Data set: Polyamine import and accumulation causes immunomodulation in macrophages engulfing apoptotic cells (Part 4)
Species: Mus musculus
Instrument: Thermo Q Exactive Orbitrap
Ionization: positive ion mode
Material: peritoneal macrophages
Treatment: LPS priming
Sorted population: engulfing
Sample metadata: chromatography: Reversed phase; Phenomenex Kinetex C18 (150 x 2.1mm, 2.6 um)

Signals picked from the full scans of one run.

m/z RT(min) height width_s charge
146.961 0.90 1.7e5 14 -
168.013 0.90 1.4e5 12 -
238.927 0.90 1.0e5 18 -
111.985 0.90 9.8e4 18 -
137.987 0.90 6.8e4 55 -
173.980 0.90 6.0e4 7 -
153.127 0.90 5.5e4 6 -
247.128 0.90 5.0e4 5 -
114.967 0.90 5.0e4 10 -
83.086 0.90 4.7e4 7 -
100.059 0.91 5.2e4 13 -
103.032 0.91 4.9e4 5 -
116.972 0.91 4.3e4 2 -
139.963 0.91 6.0e4 14 -
159.076 0.92 4.7e4 2 -
131.070 0.93 4.9e4 7 -
118.123 0.94 4.4e4 3 -
444.988 0.94 6.5e4 20 -
197.117 0.94 5.0e4 6 -
110.522 0.95 2.9e5 3 -
141.055 0.95 4.5e4 12 -
294.154 0.95 7.9e4 10 -
209.987 0.95 7.7e4 18 -
210.043 0.95 7.1e4 5 -
196.008 0.95 6.3e4 10 -
128.046 0.95 5.5e4 19 -
110.519 0.95 5.0e4 6 -
87.100 0.95 4.1e4 5 -
465.967 0.96 2.1e5 18 -
269.087 0.96 1.5e5 8 -
157.988 0.96 6.6e4 23 -
187.107 0.96 5.0e4 8 -
137.082 0.96 4.1e4 3 -
175.954 0.96 4.0e4 3 -
191.971 0.97 5.4e4 9 -
215.983 0.97 5.7e4 19 -
187.096 0.97 4.3e4 3 -
86.097 0.98 1.0e6 10 -
100.040 0.98 2.1e5 75 -
174.957 0.98 1.8e5 23 -
153.998 0.98 1.2e5 12 -
190.979 0.98 1.1e5 21 -
100.012 0.98 1.0e5 23 -
192.976 0.98 6.8e4 13 -
417.962 0.98 6.7e4 15 -
419.959 0.98 6.3e4 7 -
111.044 0.98 5.7e4 42 -
149.953 0.98 5.5e4 14 -
82.066 0.98 5.4e4 10 -
159.076 0.98 4.4e4 4 -
443.985 0.98 5.4e5 23 -
382.988 0.98 2.6e5 23 -
171.959 0.98 6.6e4 26 -
210.932 0.98 5.1e4 6 -
152.071 0.98 4.8e4 2 -
303.920 0.98 4.5e4 4 -
152.057 1.00 1.4e5 9 -
283.262 1.00 7.0e4 57 -
303.883 1.00 6.7e4 3 -
69.071 1.00 4.9e4 9 -
104.046 1.00 4.6e4 3 -
142.061 1.00 4.2e4 5 -
183.138 1.02 8.2e4 59 -
208.004 1.02 6.9e4 17 -
95.524 1.02 5.2e4 11 -
99.014 1.02 1.4e5 2 -
189.959 1.02 1.1e5 16 -
399.012 1.02 7.4e4 19 -
403.967 1.03 3.4e5 19 -
389.972 1.03 2.1e5 19 -
253.092 1.03 1.6e5 3 -
379.990 1.03 1.5e5 20 -
560.078 1.03 1.3e5 18 -
114.074 1.03 1.0e5 5 -
405.964 1.03 1.0e5 18 -
487.949 1.03 6.4e4 13 -
298.150 1.03 6.1e4 3 -
116.011 1.03 5.7e4 2 -
183.945 1.03 5.6e4 23 -
196.016 1.03 5.5e4 8 -
156.077 1.03 5.4e4 5 -
217.154 1.03 5.2e4 2 -
145.086 1.03 4.9e4 10 -
141.102 1.03 4.6e4 8 -
369.024 1.03 4.6e4 3 -
383.982 1.03 6.7e5 23 1
110.522 1.03 2.7e5 3 -
270.144 1.03 1.6e5 7 -
196.993 1.03 5.1e4 2 -
236.994 1.03 4.7e4 2 -
91.025 1.05 5.3e4 3 -
173.079 1.05 4.9e4 7 -
111.541 1.05 2.3e5 9 -
95.044 1.05 5.2e4 3 -
187.132 1.05 4.2e4 2 -
194.117 1.06 4.2e5 12 -
189.123 1.06 8.2e4 11 -
434.990 1.06 6.9e4 29 -
303.921 1.06 5.3e4 12 -
140.021 1.06 4.7e4 4 -
85.060 1.06 4.4e4 6 -
85.048 1.06 4.2e4 4 -
163.098 1.06 4.2e4 4 -
110.522 1.07 2.5e5 2 -
368.993 1.07 1.5e5 20 -
391.283 1.07 9.9e4 60 -
154.086 1.07 4.1e4 3 -
185.153 1.07 8.4e4 59 -
153.077 1.08 4.9e4 19 -
68.994 1.08 4.5e4 3 -
87.045 1.09 1.1e5 48 -
310.175 1.09 5.0e4 2 -
116.053 1.09 4.7e4 6 -
139.098 1.09 4.6e4 4 -
108.537 1.09 4.2e4 2 -
185.983 1.10 1.0e5 33 -
156.138 1.10 6.6e4 11 -
478.969 1.10 6.3e4 17 -
156.065 1.10 5.8e4 16 -
218.138 1.10 5.5e4 5 -
137.096 1.10 5.0e4 4 -
188.128 1.10 4.7e4 5 -
102.533 1.10 1.1e5 53 -
74.024 1.10 5.1e4 6 -
103.032 1.13 5.9e4 15 -
155.974 1.13 5.7e4 15 -
228.978 1.13 4.8e4 4 -
141.102 1.13 4.1e4 2 -
110.522 1.13 2.5e5 4 -
227.200 1.13 7.4e4 59 -
104.046 1.13 5.2e4 5 -
126.990 1.14 9.2e4 48 -
119.014 1.14 5.8e4 3 -
95.044 1.14 5.3e4 4 -
139.050 1.14 4.7e4 6 -
97.992 1.14 1.0e6 46 -
171.993 1.14 3.8e5 49 -
145.035 1.14 3.4e5 45 -
94.046 1.14 3.3e5 57 -
185.023 1.14 2.3e5 44 -
154.967 1.14 1.5e5 55 -
153.127 1.14 5.2e4 14 -
69.071 1.14 4.5e4 7 -
143.039 1.15 2.0e5 45 -
140.082 1.15 1.1e5 59 -
324.001 1.15 8.2e4 31 -
196.039 1.15 6.5e4 18 -
197.992 1.15 6.3e4 16 -
82.023 1.15 6.2e4 2 -
238.145 1.15 5.6e4 12 -
211.940 1.15 4.1e4 2 -
85.077 1.16 7.6e5 49 -
115.050 1.16 1.7e5 56 -
120.024 1.16 1.3e5 24 -
470.987 1.16 9.5e4 28 -
342.165 1.16 8.6e4 10 -
91.025 1.16 5.4e4 5 -
118.123 1.16 4.6e4 6 -
365.995 1.17 8.0e4 32 -
196.993 1.17 5.2e4 7 -
156.065 1.17 5.0e4 3 -
136.087 1.17 4.2e4 4 -
173.128 1.17 4.1e4 4 -
102.536 1.18 6.8e5 55 -
187.000 1.18 1.1e5 29 -
345.016 1.18 8.4e4 32 -
102.038 1.18 5.7e4 16 -
186.131 1.18 5.3e4 29 -
132.004 1.18 4.6e4 5 -
352.045 1.18 4.4e4 5 -
104.054 1.18 4.3e4 2 -
156.077 1.18 4.2e4 5 -
81.045 1.18 4.1e4 2 -
191.971 1.18 4.0e4 4 -
142.097 1.18 3.7e4 2 -
130.966 1.19 1.4e5 46 -
99.014 1.19 1.4e5 4 -
125.964 1.19 7.5e4 51 -
81.521 1.19 8.0e5 29 -
112.040 1.19 1.3e5 33 -
147.076 1.19 4.2e4 4 -
367.990 1.20 1.2e6 33 -
344.013 1.20 6.9e5 35 -
363.035 1.20 4.6e5 32 -
302.019 1.20 3.7e5 35 -
127.087 1.20 2.7e5 74 -
107.031 1.20 2.0e5 39 -
155.013 1.20 1.2e5 39 -
85.066 1.20 1.0e5 66 -
89.035 1.20 9.9e4 57 -
218.033 1.20 9.8e4 39 -
102.031 1.20 6.5e4 48 -
175.090 1.20 5.9e4 50 -
178.086 1.20 5.5e4 30 -
140.021 1.20 5.2e4 9 -
136.112 1.20 5.1e4 2 -
201.018 1.20 4.7e4 4 -
355.011 1.20 4.3e4 4 -
209.153 1.20 5.8e4 42 -
128.118 1.20 5.7e4 9 -
82.023 1.20 4.8e4 2 -
142.061 1.20 4.6e4 6 -
128.046 1.21 5.0e4 30 -
114.074 1.22 8.6e4 3 -
137.060 1.22 7.3e4 60 -
113.035 1.22 5.1e4 18 -
488.998 1.22 1.9e5 30 -
691.010 1.22 9.1e4 28 -
137.082 1.22 5.6e4 22 -
95.044 1.22 5.6e4 8 -
74.099 1.22 5.4e4 2 -
196.016 1.22 5.4e4 10 -
186.018 1.22 5.3e4 5 -
358.020 1.22 5.3e4 7 -
429.021 1.22 5.0e4 14 -
141.102 1.22 5.0e4 4 -
224.011 1.22 4.9e4 3 -
154.086 1.22 4.8e4 2 -
170.957 1.22 4.7e4 2 -
175.108 1.22 4.1e4 4 -
131.082 1.23 2.8e5 50 -
180.159 1.23 2.4e5 60 -
111.541 1.23 2.3e5 14 -
104.529 1.23 9.4e4 37 -
157.122 1.23 9.0e4 60 -
140.071 1.23 8.1e4 52 -
216.123 1.23 7.5e4 60 -
129.055 1.23 6.5e4 28 -
355.042 1.23 5.8e4 25 -
116.082 1.23 5.3e4 24 -
141.054 1.23 4.8e4 9 -
187.096 1.23 4.6e4 4 -
136.087 1.23 4.5e4 2 -
129.066 1.23 1.6e5 60 -
196.993 1.23 5.0e4 7 -
144.138 1.23 5.0e4 19 -
303.023 1.23 4.9e4 3 -
180.044 1.23 4.8e4 12 -
118.123 1.23 3.9e4 2 -
197.117 1.24 4.9e4 24 -
86.084 1.24 4.0e4 2 -
186.112 1.24 6.4e4 38 -
69.071 1.24 5.7e4 13 -
145.086 1.24 5.0e4 3 -
193.930 1.24 4.5e4 1 -
88.040 1.25 3.9e5 65 -
99.014 1.25 1.3e5 2 -
73.066 1.25 7.2e4 50 -
293.075 1.25 5.5e4 23 -
350.014 1.25 5.2e4 9 -
124.076 1.25 4.9e4 7 -
349.017 1.27 4.9e5 39 -
103.087 1.27 1.0e5 53 -
708.037 1.27 9.6e4 26 -
660.080 1.27 8.0e4 18 -
317.055 1.27 7.8e4 29 -
160.116 1.27 5.5e4 19 -
352.045 1.27 5.4e4 3 -
227.164 1.27 5.0e4 8 -
332.048 1.27 5.0e4 3 -
147.990 1.27 4.6e4 2 -
136.112 1.27 4.5e4 6 -
165.091 1.27 3.9e4 3 -
162.007 1.27 1.4e5 41 -
247.092 1.27 1.2e5 19 -
444.989 1.27 5.0e4 5 -
238.927 1.27 4.4e4 3 -
116.972 1.27 4.4e4 5 -
86.024 1.27 3.8e4 3 -
142.050 1.29 4.3e4 4 -
119.037 1.30 6.8e4 29 -
355.011 1.30 5.0e4 9 -
175.012 1.30 6.9e4 16 -
156.066 1.30 5.7e4 5 -
145.049 1.30 5.6e4 13 -
188.128 1.30 4.8e4 9 -
191.971 1.30 4.7e4 3 -
85.060 1.30 4.5e4 5 -
156.138 1.30 4.3e4 5 -
79.019 1.31 8.6e5 45 -
88.024 1.31 8.4e5 42 -
100.033 1.31 2.5e5 41 -
127.075 1.31 2.0e5 68 -
355.024 1.31 2.0e5 37 -
104.035 1.31 8.6e4 60 -
364.038 1.31 6.8e4 24 -
155.974 1.31 6.2e4 30 -
187.107 1.31 4.9e4 6 -
152.070 1.31 4.8e4 5 -
134.045 1.31 5.6e4 22 -
638.099 1.32 2.7e5 19 -
175.031 1.32 2.6e5 21 -
130.008 1.32 1.2e5 41 -
255.231 1.32 9.3e4 59 -
121.065 1.32 8.0e4 54 -
173.081 1.32 5.4e4 18 -
73.274 1.32 5.4e4 20 -
114.972 1.32 4.7e4 2 -
142.061 1.32 4.7e4 5 -
331.044 1.32 4.9e5 24 -
128.019 1.32 6.3e4 43 -
82.066 1.32 6.0e4 29 -
241.216 1.32 5.9e4 56 -
114.128 1.32 4.5e4 3 -
338.016 1.33 7.2e4 37 -
204.966 1.33 7.2e4 43 -
211.132 1.33 4.7e4 5 -
296.105 1.33 4.3e4 9 -
255.943 1.33 5.7e4 17 -
119.086 1.33 5.4e4 35 -
136.087 1.33 5.4e4 18 -
175.108 1.33 4.4e4 8 -
373.015 1.33 3.9e4 2 -
173.117 1.34 6.6e4 57 -
132.004 1.34 5.0e4 16 -
110.522 1.35 2.5e5 11 -
135.067 1.35 8.0e4 60 -
195.138 1.35 5.5e4 28 -
116.082 1.35 4.8e4 8 -
123.067 1.35 4.7e4 2 -
156.077 1.35 4.7e4 4 -
128.082 1.35 4.5e4 4 -
235.092 1.35 4.7e5 24 1
351.012 1.35 1.8e5 38 -
100.059 1.35 5.6e4 18 -
154.086 1.35 5.2e4 9 -
303.920 1.35 4.6e4 3 -
112.062 1.35 4.5e4 4 -
84.081 1.36 4.0e5 73 -
99.014 1.36 2.0e5 7 -
293.080 1.36 1.9e5 24 -
120.981 1.36 1.1e5 45 -
293.111 1.36 1.0e5 25 -
82.023 1.36 6.2e4 8 -
189.087 1.36 2.3e5 16 -
156.065 1.36 4.8e4 3 -
141.102 1.36 4.6e4 6 -
99.056 1.37 1.4e6 58 -
160.060 1.37 3.4e5 25 -
124.051 1.37 3.1e5 72 -
127.050 1.37 2.0e5 9 -
81.071 1.37 7.5e4 59 -
345.991 1.37 6.4e4 3 -
197.153 1.37 6.2e4 57 -
370.999 1.37 5.7e4 7 -
196.993 1.37 5.5e4 17 -
215.983 1.37 4.5e4 2 -
117.055 1.37 8.0e4 56 -
639.102 1.37 7.1e4 19 -
358.995 1.37 6.4e4 38 -
186.018 1.37 4.5e4 7 -
187.133 1.37 3.9e4 4 -
295.102 1.38 4.1e5 24 -
176.055 1.38 8.2e4 32 -
217.154 1.38 6.3e4 38 -
91.025 1.38 5.9e4 15 -
114.972 1.38 5.4e4 8 -
184.485 1.38 4.4e4 3 -
337.013 1.39 5.3e5 38 -
99.014 1.39 1.7e5 3 -
120.024 1.39 1.3e5 16 -
122.019 1.39 9.8e4 43 -
101.528 1.39 9.7e4 32 -
293.119 1.39 6.6e4 17 -
140.021 1.39 5.3e4 9 -
350.014 1.39 5.0e4 6 -
346.031 1.39 6.4e4 3 -
153.054 1.39 5.8e4 15 -
136.112 1.39 4.2e4 3 -
137.082 1.40 5.7e4 17 -
76.042 1.40 5.4e4 2 -
151.035 1.41 2.1e5 46 -
138.995 1.41 7.6e4 53 -
114.964 1.41 5.3e4 14 -
119.014 1.41 5.2e4 2 -
141.959 1.42 1.3e6 21 -
110.522 1.42 2.9e5 3 -
70.013 1.42 2.9e5 46 -
186.539 1.42 2.7e5 21 -
82.538 1.42 2.0e5 46 -
97.040 1.42 1.4e5 73 -
173.030 1.42 1.2e5 46 -
353.026 1.42 1.0e5 32 -
129.979 1.42 1.0e5 51 -
108.056 1.42 8.5e4 61 -
139.112 1.42 8.1e4 60 -
335.018 1.42 7.7e4 33 -
224.011 1.42 6.6e4 14 -
115.039 1.42 6.5e4 42 -
159.076 1.42 5.9e4 36 -
157.988 1.42 4.8e4 5 -
162.998 1.42 4.0e4 3 -
176.972 1.42 3.7e5 46 -
111.541 1.42 2.7e5 8 -
158.003 1.42 2.2e5 44 -
150.014 1.42 1.5e5 42 -
116.036 1.42 1.4e5 36 -
378.040 1.42 1.4e5 38 -
112.040 1.42 1.3e5 23 -
148.018 1.42 1.0e5 39 -
